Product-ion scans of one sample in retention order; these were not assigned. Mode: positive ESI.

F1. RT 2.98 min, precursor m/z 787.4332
S (above 30% of base peak): 787.4289 | M (10-30%): 784.9280 | W (below 10%): 87.0379; 133.0827; 177.1093; 221.1356; 305.1540; 525.2834; 569.3230; 613.3385; 776.4295; 784.4234; 785.2730; 785.4515

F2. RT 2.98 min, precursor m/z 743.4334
S (above 30% of base peak): 89.0539; 133.0844; 134.0880; 177.1087; 303.1675; 327.2031; 371.2283; 415.2627; 458.2319; 732.4353; 732.9338; 740.3327; 740.9099; 741.4331

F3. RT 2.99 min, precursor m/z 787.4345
S (above 30% of base peak): 787.4296 | M (10-30%): 133.0828; 784.9452; 785.4516 | W (below 10%): 89.0550; 177.1118; 415.2436; 503.3097; 525.2848; 569.3134; 771.2720; 776.4386; 776.9355; 784.4130

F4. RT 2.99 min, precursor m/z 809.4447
S (above 30% of base peak): 809.4402 | M (10-30%): 806.4376; 806.9497; 807.4597 | W (below 10%): 89.0549; 133.0800; 243.1257; 301.1700; 349.1864; 367.2088; 400.1904; 529.3049; 798.4553; 798.9596

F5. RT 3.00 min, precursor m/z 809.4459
S (above 30% of base peak): 809.4413 | M (10-30%): 806.4390; 806.9318; 806.9583; 807.4638 | W (below 10%): 89.0568; 133.0814; 177.1078; 303.1703; 437.2254; 463.2489; 798.4460; 798.9615; 807.4156

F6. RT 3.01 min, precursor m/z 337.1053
S (above 30% of base peak): 337.1046 | M (10-30%): 335.1852 | W (below 10%): 121.0588; 141.0668; 149.0640; 180.1024; 181.0437; 185.0230; 192.0684; 222.0843; 224.1015; 248.0482; 253.0531; 319.0806

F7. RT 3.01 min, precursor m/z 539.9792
S (above 30% of base peak): 89.0551; 133.0823; 177.1099 | M (10-30%): 134.0859; 177.0891; 180.0981; 217.1033; 221.1371; 239.1517; 303.1713; 331.1786; 415.2548; 437.2288; 538.2528

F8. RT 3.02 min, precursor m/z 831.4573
S (above 30% of base peak): 180.0990; 303.1709; 831.4584 | M (10-30%): 528.1828; 828.4453; 828.9351; 828.9833 | W (below 10%): 177.1072; 301.1557; 305.1810; 529.1854; 763.3085; 818.3553; 829.4289

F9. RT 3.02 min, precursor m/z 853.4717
S (above 30% of base peak): 853.4705 | M (10-30%): 842.9797; 850.4622; 850.9698; 851.5062 | W (below 10%): 89.0537; 133.0843; 233.0730; 234.0896; 353.0755; 469.2925; 842.4830; 851.3197; 851.4486

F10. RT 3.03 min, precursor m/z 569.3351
S (above 30% of base peak): 89.0542; 133.0826; 177.1095 | M (10-30%): 155.0965; 166.0814; 180.0998; 201.1162; 202.0795; 232.1283; 303.1729; 337.1086; 470.2899; 567.2613; 567.2893

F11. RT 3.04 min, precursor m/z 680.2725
S (above 30% of base peak): 208.1313; 278.1192; 279.1282; 322.1112; 331.2014; 337.0983; 365.1335; 447.1968; 680.2798 | M (10-30%): 206.1181; 332.2012; 403.2034; 511.2111; 555.1931

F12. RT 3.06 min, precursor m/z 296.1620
S (above 30% of base peak): 124.0729; 125.0793; 126.0870; 285.1614; 296.1604 | M (10-30%): 110.0589; 122.0571; 123.0633; 196.0970; 211.1231; 224.1295 | W (below 10%): 83.0790; 225.1399; 226.1421

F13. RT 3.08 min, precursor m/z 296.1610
S (above 30% of base peak): 124.0726; 125.0806; 296.1606 | M (10-30%): 123.0627; 126.0861; 283.1442; 285.1626 | W (below 10%): 83.0797; 122.0564; 164.0670; 209.1080; 270.1337; 271.1373; 289.1528

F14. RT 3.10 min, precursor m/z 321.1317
S (above 30% of base peak): 321.1285 | W (below 10%): 96.0728; 99.0764; 105.0669; 213.0868; 248.1577; 253.1229; 261.1146; 262.1411; 282.0200; 299.1530; 302.1492; 311.0531; 319.1105

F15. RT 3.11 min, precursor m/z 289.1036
S (above 30% of base peak): 289.1058 | M (10-30%): 265.0797 | W (below 10%): 144.0509; 161.0201; 166.0859; 168.1386; 213.1074; 214.0446; 236.1801; 241.0392; 246.0375; 246.1208; 283.1526; 287.1209

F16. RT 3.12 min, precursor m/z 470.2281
S (above 30% of base peak): 345.1443; 470.2266 | M (10-30%): 346.1468 | W (below 10%): 157.0948; 177.1003; 279.1357; 413.2917; 425.3527; 454.1443; 467.2077; 467.2518; 468.1712; 468.2180; 468.3050

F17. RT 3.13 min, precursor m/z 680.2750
S (above 30% of base peak): 331.2001 | M (10-30%): 206.1172; 208.1320; 278.1187; 322.1099; 332.2046; 365.1355; 447.1917; 555.1909 | W (below 10%): 279.1217; 403.2061; 448.1956; 511.2015; 556.1962

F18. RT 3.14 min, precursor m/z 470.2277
S (above 30% of base peak): 345.1445 | M (10-30%): 346.1506; 470.2265 | W (below 10%): 121.0665; 166.0826; 273.1267; 301.1548; 303.1664; 317.1542; 415.8511; 431.2918; 467.2585; 468.2997; 468.3472

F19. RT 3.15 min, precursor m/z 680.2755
S (above 30% of base peak): 331.2007 | M (10-30%): 206.1159; 208.1320; 278.1214; 322.1099; 332.2043; 447.1938; 555.1900; 680.2786 | W (below 10%): 244.1326; 323.1099; 365.1349; 403.2061; 511.2034

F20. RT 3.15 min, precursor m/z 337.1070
S (above 30% of base peak): 337.1056 | W (below 10%): 130.0469; 151.1067; 178.0317; 182.0674; 193.0844; 243.0040; 255.1662; 283.0211; 286.8084; 291.0752; 308.0532; 335.1471; 335.1890

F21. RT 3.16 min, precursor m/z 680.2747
S (above 30% of base peak): 322.1105; 331.2009 | M (10-30%): 206.1145; 208.1327; 278.1205; 332.2068; 365.1363; 447.1962; 555.1891; 680.2698 | W (below 10%): 207.1212; 244.1302; 323.1129; 403.2084

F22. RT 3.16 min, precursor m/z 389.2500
S (above 30% of base peak): 389.2494 | W (below 10%): 145.0833; 147.1174; 149.0574; 163.1093; 173.1294; 175.0710; 191.1080; 211.1434; 261.1284; 283.0674; 327.6761; 337.2554; 355.2564

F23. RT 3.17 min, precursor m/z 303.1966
S (above 30% of base peak): 180.0998 | M (10-30%): 257.1902; 303.1954 | W (below 10%): 121.0986; 163.0583; 168.0679; 172.0735; 199.1467; 204.9251; 209.1303; 285.1859; 286.1856; 287.1669; 301.0664

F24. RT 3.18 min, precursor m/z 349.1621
S (above 30% of base peak): 349.1599 | M (10-30%): 180.0960; 347.1107 | W (below 10%): 149.0582; 173.0970; 175.0934; 186.1260; 308.1672; 321.1064; 329.2121; 330.1617; 330.2020; 333.3061; 347.1754

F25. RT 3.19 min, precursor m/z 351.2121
S (above 30% of base peak): 351.2128 | M (10-30%): 349.1603; 349.1955 | W (below 10%): 127.1424; 151.0965; 209.1597; 211.1605; 244.1024; 256.0190; 307.6744; 309.0493; 333.2046; 335.1674; 349.2781

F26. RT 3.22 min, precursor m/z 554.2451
S (above 30% of base peak): 554.2434 | W (below 10%): 124.0725; 320.2265; 434.1533; 454.3087; 455.2864; 492.1992; 500.2048; 518.2247; 536.2286; 537.2341; 541.8796; 551.2839; 552.2836

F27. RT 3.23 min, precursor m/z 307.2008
S (above 30% of base peak): 182.1156; 307.2012 | M (10-30%): 183.1192; 247.1778 | W (below 10%): 122.0930; 126.0878; 164.0687; 164.1036; 180.0984; 184.1226; 226.1020; 248.1826; 289.1900; 305.1560

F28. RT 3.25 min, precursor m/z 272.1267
S (above 30% of base peak): 272.1252 | W (below 10%): 199.0960; 200.1033; 205.0621; 209.1557; 212.1034; 234.1531; 234.2260; 241.0932; 251.0921; 252.1229; 253.0411; 254.1179; 257.1005

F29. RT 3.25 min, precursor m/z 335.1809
S (above 30% of base peak): 335.1834 | M (10-30%): 149.0527; 333.0991 | W (below 10%): 123.0382; 142.0121; 150.0590; 151.0913; 176.0756; 223.0728; 256.1379; 276.1573; 313.7088; 314.1167; 333.1698

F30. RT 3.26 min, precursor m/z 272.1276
S (above 30% of base peak): 272.1272 | M (10-30%): 212.1066; 254.1278 | W (below 10%): 100.1072; 131.0005; 195.1390; 209.1030; 215.0792; 231.0639; 243.1738; 243.8260; 248.1262; 255.1827; 257.1064

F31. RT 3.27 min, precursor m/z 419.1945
S (above 30% of base peak): 116.0691; 132.0738; 137.0908; 147.0626; 219.0649; 244.1448; 283.1048; 294.1113; 309.0874; 311.0436; 327.1187; 385.9694; 417.1492; 417.2386

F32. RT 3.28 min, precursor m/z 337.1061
S (above 30% of base peak): 337.1043 | M (10-30%): 335.1841 | W (below 10%): 122.0237; 123.0395; 124.0718; 176.0704; 213.0869; 239.0132; 265.0801; 278.1830; 279.1139; 291.1596; 297.0293; 315.7393

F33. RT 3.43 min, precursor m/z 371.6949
S (above 30% of base peak): 344.6798; 345.1821; 352.1097; 355.2615 | M (10-30%): 197.0112; 227.1472; 247.1635; 313.0921; 337.2524; 345.6843; 346.1995; 353.6846; 370.1065; 371.6908

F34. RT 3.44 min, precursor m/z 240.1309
S (above 30% of base peak): 163.0727 | M (10-30%): 105.0295; 117.0867 | W (below 10%): 123.0416; 164.0757

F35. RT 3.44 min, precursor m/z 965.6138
S (above 30% of base peak): 412.2821; 430.2941; 448.3075; 464.2855; 466.3167 | M (10-30%): 337.2502; 413.2848; 431.2997; 465.2851; 467.3177; 500.3075; 965.6169 | W (below 10%): 449.3124; 554.2125

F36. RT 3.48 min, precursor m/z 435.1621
S (above 30% of base peak): 227.1262; 435.1637 | M (10-30%): 235.1348; 245.1369; 377.1544; 415.2284; 433.2161; 433.2591 | W (below 10%): 125.0928; 171.1007; 228.1280; 317.1367; 397.2238; 416.2372

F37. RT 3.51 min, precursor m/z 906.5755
S (above 30% of base peak): 464.2793; 500.3025; 501.3088 | M (10-30%): 465.2857; 482.2919; 483.2924; 501.2753; 502.3059 | W (below 10%): 339.2664; 354.1637; 503.3115; 505.3075; 563.2758; 696.4988

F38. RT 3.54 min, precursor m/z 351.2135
S (above 30% of base peak): 351.2168 | M (10-30%): 349.1521; 349.1962 | W (below 10%): 77.0356; 187.1168; 193.1382; 208.0894; 210.1010; 245.1141; 256.8279; 277.1519; 283.0527; 301.1586; 349.2471

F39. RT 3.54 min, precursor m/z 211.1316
S (above 30% of base peak): 149.0560 | M (10-30%): 89.0565; 105.0272; 107.0417; 176.1163; 193.1204; 211.1313 | W (below 10%): 81.0266; 96.0867; 111.0989; 119.0837; 123.1154; 137.1289; 175.1011

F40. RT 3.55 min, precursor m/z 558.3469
S (above 30% of base peak): 504.3128; 505.3154 | M (10-30%): 279.2071; 379.2977; 502.2946; 506.3085; 522.3256 | W (below 10%): 126.0209; 213.1657; 261.1167; 472.1807; 520.2542; 523.3159; 556.2241

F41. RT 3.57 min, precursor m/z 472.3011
S (above 30% of base peak): 472.3009 | M (10-30%): 133.1054; 231.1399; 261.1103; 262.1133; 281.0879; 317.1216; 325.2138; 356.2472; 381.1463; 407.1781; 434.2048; 454.2906; 469.2383

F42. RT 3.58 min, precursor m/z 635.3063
S (above 30% of base peak): 345.1452 | M (10-30%): 303.1701; 346.1483; 510.2238; 635.3058 | W (below 10%): 180.1003; 301.1593; 304.1772; 337.1017; 347.1561; 431.1799; 511.2315; 512.2261; 633.3558

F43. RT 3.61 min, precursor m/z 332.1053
S (above 30% of base peak): 149.0563; 177.0281; 332.1069 | M (10-30%): 140.0106 | W (below 10%): 107.0851; 123.0420; 149.1147; 150.0642; 168.0771; 230.1138; 239.1088; 271.1134; 276.0443; 314.2608

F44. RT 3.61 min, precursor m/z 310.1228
S (above 30% of base peak): 100.0178; 166.9538; 254.0625; 310.1263 | M (10-30%): 116.0135; 118.0287; 184.9670; 197.9862; 223.0172; 293.2105 | W (below 10%): 256.1202; 263.0788; 269.1290; 279.0760

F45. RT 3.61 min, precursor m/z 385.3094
S (above 30% of base peak): 385.3108 | M (10-30%): 107.0822; 173.1295; 197.0025; 213.1594; 227.1764; 241.1937; 253.1937; 278.2188; 279.2088; 331.2318; 378.6840 | W (below 10%): 321.2006; 383.2030

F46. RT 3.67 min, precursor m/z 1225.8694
S (above 30% of base peak): 355.2629; 373.2735; 817.5825; 818.5861 | M (10-30%): 356.2660; 374.2771; 799.5713; 819.5898 | W (below 10%): 391.2845; 781.5609; 800.5759; 820.5929

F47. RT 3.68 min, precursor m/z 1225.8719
S (above 30% of base peak): 355.2628; 373.2736; 817.5828; 818.5867 | M (10-30%): 374.2769; 819.5897 | W (below 10%): 356.2670; 375.2800; 391.2841; 781.5645; 799.5723; 800.5735; 820.5914

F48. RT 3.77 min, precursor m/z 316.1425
S (above 30% of base peak): 149.0579; 180.0994 | M (10-30%): 222.0431; 303.1693 | W (below 10%): 97.0672; 124.0712; 150.0604; 181.1088; 204.0363; 240.0543; 259.0688; 294.7119; 301.1548; 314.1733

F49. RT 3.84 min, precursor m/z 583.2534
S (above 30% of base peak): 337.1049; 338.1060; 583.2573 | M (10-30%): 269.1362; 335.2148; 337.2359; 343.1307; 581.3315 | W (below 10%): 334.1726; 337.2021; 338.2351; 339.1053; 495.1989; 579.9855

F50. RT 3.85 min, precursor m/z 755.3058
S (above 30% of base peak): 755.3082 | M (10-30%): 299.1381; 475.1685; 695.2886 | W (below 10%): 119.0892; 167.0732; 267.1607; 292.1528; 309.1300; 313.1797; 314.1745; 540.3148; 635.2885; 696.2899

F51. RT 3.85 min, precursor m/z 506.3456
S (above 30% of base peak): 261.1089; 452.3134; 470.3233; 503.3015 | M (10-30%): 227.1775; 249.1860; 253.2041; 269.1357; 453.3101; 454.3217; 488.3439; 503.3542; 503.7318; 504.3054

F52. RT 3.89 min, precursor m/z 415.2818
S (above 30% of base peak): 357.2812; 415.2840 | M (10-30%): 358.2845 | W (below 10%): 119.0802; 175.1483; 187.1465; 195.1311; 247.1676; 261.1819; 321.2473; 360.2581; 369.1960; 413.2180; 413.2721

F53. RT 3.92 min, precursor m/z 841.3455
S (above 30% of base peak): 841.3461 | M (10-30%): 781.3293 | W (below 10%): 279.1700; 413.2637; 447.2776; 448.2823; 449.2955; 542.1747; 701.3525; 721.3027; 782.3215; 837.4838; 838.4484; 838.4883

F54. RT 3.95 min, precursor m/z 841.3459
S (above 30% of base peak): 841.3472 | M (10-30%): 391.2848; 781.3301 | W (below 10%): 339.1904; 373.2745; 374.2850; 447.2697; 449.2856; 450.2870; 606.3904; 661.2870; 721.2932; 783.3279; 839.4942

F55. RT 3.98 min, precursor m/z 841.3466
S (above 30% of base peak): 841.3454 | M (10-30%): 781.3182 | W (below 10%): 165.0696; 226.1282; 290.1407; 339.1942; 355.3225; 359.7013; 644.0208; 721.3054; 781.3906; 782.3059; 783.3220; 839.2045

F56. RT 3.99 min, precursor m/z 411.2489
S (above 30% of base peak): 411.2513 | W (below 10%): 121.0986; 128.0681; 163.0289; 169.0939; 199.1299; 254.1650; 254.2383; 289.2074; 319.0938; 327.2471; 355.2626; 400.7458; 409.2802

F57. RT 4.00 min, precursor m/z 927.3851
S (above 30% of base peak): 927.3833 | M (10-30%): 437.1868; 867.3617 | W (below 10%): 183.1186; 330.1129; 390.1699; 415.2104; 437.2206; 485.2553; 747.3248; 807.3428; 808.3506; 868.3619; 925.3724

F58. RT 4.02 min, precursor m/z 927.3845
S (above 30% of base peak): 927.3850 | M (10-30%): 867.3657 | W (below 10%): 178.0729; 437.1958; 438.2063; 515.2936; 594.6090; 640.1927; 729.2313; 807.3062; 807.3532; 808.3416; 868.3704; 869.3599

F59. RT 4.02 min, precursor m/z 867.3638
S (above 30% of base peak): 867.3585 | M (10-30%): 437.1912; 453.1649; 807.3331 | W (below 10%): 236.1378; 316.1614; 401.2428; 413.1976; 415.2085; 417.6564; 454.1708; 485.0058; 627.2928; 747.3025

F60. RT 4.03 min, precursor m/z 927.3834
S (above 30% of base peak): 927.3810 | M (10-30%): 867.3674 | W (below 10%): 207.1250; 305.1849; 437.1947; 438.2030; 508.2234; 517.3242; 536.2417; 613.3526; 807.3470; 808.3419; 868.3665; 869.3733

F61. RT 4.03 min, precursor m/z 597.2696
S (above 30% of base peak): 597.2721 | M (10-30%): 297.1239; 311.1370 | W (below 10%): 117.0820; 313.1588; 361.1524; 381.1205; 388.3250; 434.1859; 437.1905; 579.3370; 594.3257; 594.3739; 595.3483

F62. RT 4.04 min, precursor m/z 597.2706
S (above 30% of base peak): 597.2707 | M (10-30%): 311.1386 | W (below 10%): 297.1203; 298.1333; 299.1355; 420.2418; 437.2048; 452.2179; 506.1891; 543.0174; 576.2872; 594.3544; 595.2281; 595.3148

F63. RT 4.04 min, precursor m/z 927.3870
S (above 30% of base peak): 927.3857 | M (10-30%): 807.3422; 867.3649 | W (below 10%): 335.0725; 365.2094; 437.2144; 443.2715; 509.2595; 620.2587; 703.8303; 747.3160; 868.2987; 868.3674; 869.3708

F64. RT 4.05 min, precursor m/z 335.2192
S (above 30% of base peak): 335.2199 | W (below 10%): 86.0985; 150.1024; 180.0984; 189.0792; 199.1478; 219.1410; 234.0179; 247.0942; 259.1381; 263.0778; 302.1124; 333.1310; 333.1743

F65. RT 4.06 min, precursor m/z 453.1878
S (above 30% of base peak): 357.2809; 453.1891 | M (10-30%): 358.2845; 431.2424; 449.2603 | W (below 10%): 358.7131; 359.2783; 394.2681; 413.2304; 415.2737; 415.3213; 432.2499; 450.2597; 451.3057

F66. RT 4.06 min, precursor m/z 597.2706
S (above 30% of base peak): 595.3065; 597.2718 | M (10-30%): 175.1473; 227.1669; 305.1701; 311.1380; 313.1523; 337.1203; 344.6712; 357.2758; 431.1985; 483.2386; 595.3982; 595.4261

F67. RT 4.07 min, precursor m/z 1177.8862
S (above 30% of base peak): 357.2788; 785.5927 | M (10-30%): 358.2816; 375.2887; 786.5961 | W (below 10%): 339.2669; 359.2841; 376.2928; 393.3006; 749.5726; 767.5809; 787.6010

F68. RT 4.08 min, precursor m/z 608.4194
S (above 30% of base peak): 357.2789; 449.2604 | M (10-30%): 358.2826; 431.2457 | W (below 10%): 339.2651; 359.2864; 413.2373; 415.2835; 433.2598; 449.3020; 450.2643; 467.2639; 468.2737; 605.3334

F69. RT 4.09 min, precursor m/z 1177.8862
S (above 30% of base peak): 357.2786; 785.5927 | M (10-30%): 358.2821; 375.2892; 786.5966 | W (below 10%): 339.2683; 359.2856; 376.2917; 393.2990; 749.5724; 787.5982

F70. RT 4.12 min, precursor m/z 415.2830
S (above 30% of base peak): 357.2788; 415.2827 | W (below 10%): 161.1338; 221.1530; 247.1642; 247.1735; 275.1950; 339.2563; 358.2801; 359.2850; 395.2795; 412.7667; 413.2200; 413.2847

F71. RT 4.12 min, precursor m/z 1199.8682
S (above 30% of base peak): 415.2816; 807.5737; 808.5784 | M (10-30%): 416.2842; 433.2920; 809.5816 | W (below 10%): 417.2856; 434.2958; 608.4171; 608.9201; 810.5883

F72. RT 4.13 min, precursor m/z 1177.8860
S (above 30% of base peak): 357.2786; 785.5927; 786.5962 | M (10-30%): 358.2820; 375.2887; 787.5995 | W (below 10%): 339.2678; 359.2851; 376.2926; 393.2994; 767.5814; 768.5851; 788.6016

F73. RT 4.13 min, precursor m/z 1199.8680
S (above 30% of base peak): 415.2812; 807.5740; 808.5771 | M (10-30%): 416.2857; 433.2924; 809.5800 | W (below 10%): 417.2879; 434.2959; 608.4141; 608.9192

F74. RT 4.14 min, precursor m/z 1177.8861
S (above 30% of base peak): 357.2788; 785.5927; 786.5963 | M (10-30%): 358.2821; 375.2899; 787.6012 | W (below 10%): 339.2687; 359.2842; 376.2930; 393.3016; 767.5814; 768.5866; 783.5747; 788.6046

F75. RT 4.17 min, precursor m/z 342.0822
S (above 30% of base peak): 105.0292; 149.0571; 283.0243 | M (10-30%): 265.0114; 281.0251; 340.1115; 342.0816 | W (below 10%): 163.0711; 182.9718; 238.9965; 266.0153; 267.0145; 284.0296; 285.0283

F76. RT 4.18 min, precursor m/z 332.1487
S (above 30% of base peak): 149.0569 | W (below 10%): 105.0294; 150.0609; 197.0096

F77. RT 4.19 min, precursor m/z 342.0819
S (above 30% of base peak): 105.0296; 149.0558; 283.0262 | M (10-30%): 163.0704; 212.9819; 238.9974; 265.0143; 340.1133; 342.0795 | W (below 10%): 150.0573; 182.9735; 194.9716; 220.9881; 285.0240

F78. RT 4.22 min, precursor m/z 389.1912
S (above 30% of base peak): 233.0789; 389.1933 | M (10-30%): 387.1724; 387.2453 | W (below 10%): 111.0744; 121.0904; 167.0623; 187.1533; 188.1524; 211.1670; 227.1202; 294.0585; 316.1878; 387.2917

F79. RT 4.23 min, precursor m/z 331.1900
S (above 30% of base peak): 149.0555; 285.1829; 303.1924; 331.1868 | M (10-30%): 215.0989; 225.1314; 244.1423; 245.1567; 267.1774; 286.1850; 314.3058 | W (below 10%): 192.0674; 198.0977; 201.0806

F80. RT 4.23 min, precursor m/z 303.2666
S (above 30% of base peak): 285.2574 | M (10-30%): 135.1156; 149.1310; 286.2567; 303.2708 | W (below 10%): 106.0832; 109.0989; 123.1134; 147.1158; 189.1657; 203.1796; 215.1758; 259.2373; 301.1607

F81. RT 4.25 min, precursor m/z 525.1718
S (above 30% of base peak): 525.1746 | M (10-30%): 522.3456 | W (below 10%): 135.1134; 184.0695; 185.0752; 263.1650; 369.2787; 483.3383; 490.3493; 507.3687; 508.3750; 523.1765; 523.2960; 523.3477

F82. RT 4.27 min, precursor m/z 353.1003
S (above 30% of base peak): 233.0768; 353.1016 | M (10-30%): 139.1114; 262.2270; 263.2361; 337.2737; 351.2481 | W (below 10%): 133.0942; 243.2140; 245.2231; 296.9882; 311.1937; 335.1934; 351.2114

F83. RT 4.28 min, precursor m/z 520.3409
S (above 30% of base peak): 184.0711; 520.3409 | M (10-30%): 104.1039 | W (below 10%): 124.9983; 185.0779; 258.1091; 305.0987; 338.2752; 502.3275; 503.3504; 517.2928; 517.3346; 517.3920; 518.3901

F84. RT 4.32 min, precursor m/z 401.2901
S (above 30% of base peak): 401.2857 | W (below 10%): 83.0856; 115.9535; 131.9719; 137.0596; 153.0535; 190.1253; 199.1076; 226.0209; 285.0954; 345.1507; 358.6924; 383.3293; 384.3133

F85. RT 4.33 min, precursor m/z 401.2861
S (above 30% of base peak): 401.2879 | W (below 10%): 133.0820; 193.1624; 197.0140; 215.1700; 256.1580; 324.2951; 365.2880; 369.2136; 373.0057; 381.2769; 387.1519; 399.3157; 399.3502

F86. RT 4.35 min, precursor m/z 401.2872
S (above 30% of base peak): 401.2876 | W (below 10%): 133.9637; 147.1113; 163.0764; 196.1302; 244.2116; 255.1360; 339.2431; 346.1464; 356.9978; 365.3227; 367.3305; 383.1705; 383.3506

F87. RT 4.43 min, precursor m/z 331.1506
S (above 30% of base peak): 331.1511 | M (10-30%): 149.0563 | W (below 10%): 119.0915; 149.0176; 182.9691; 185.1572; 187.1456; 238.0694; 239.0930; 241.0625; 262.1287; 271.1637; 272.8611; 329.1366

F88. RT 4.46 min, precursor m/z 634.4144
S (above 30% of base peak): 154.0836; 365.1367; 436.3335; 454.3529; 455.3560 | M (10-30%): 124.0735; 153.0934; 155.0981; 337.1097; 424.3470; 472.3685; 473.3646; 631.3975; 632.3618

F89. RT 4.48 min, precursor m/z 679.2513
S (above 30% of base peak): 337.1045; 365.1348 | M (10-30%): 338.1062; 366.1386 | W (below 10%): 339.1131; 676.3986; 676.9014

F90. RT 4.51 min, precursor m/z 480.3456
S (above 30% of base peak): 480.3484 | M (10-30%): 104.1038; 339.2890; 425.3465 | W (below 10%): 124.9966; 165.0904; 166.0881; 175.0834; 181.0240; 184.0636; 426.3562; 443.3495; 444.3605; 477.2893

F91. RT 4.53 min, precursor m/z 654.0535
S (above 30% of base peak): 654.0499 | M (10-30%): 365.1353; 652.0426; 652.3918 | W (below 10%): 89.0539; 133.0822; 165.0862; 166.0881; 177.1091; 188.0985; 335.1652; 337.1045; 353.1771; 451.2420

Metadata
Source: Homo sapiens
Instrument: maXis
Clinical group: healthy
Material: feces
Project: DrugMetabolism
Repository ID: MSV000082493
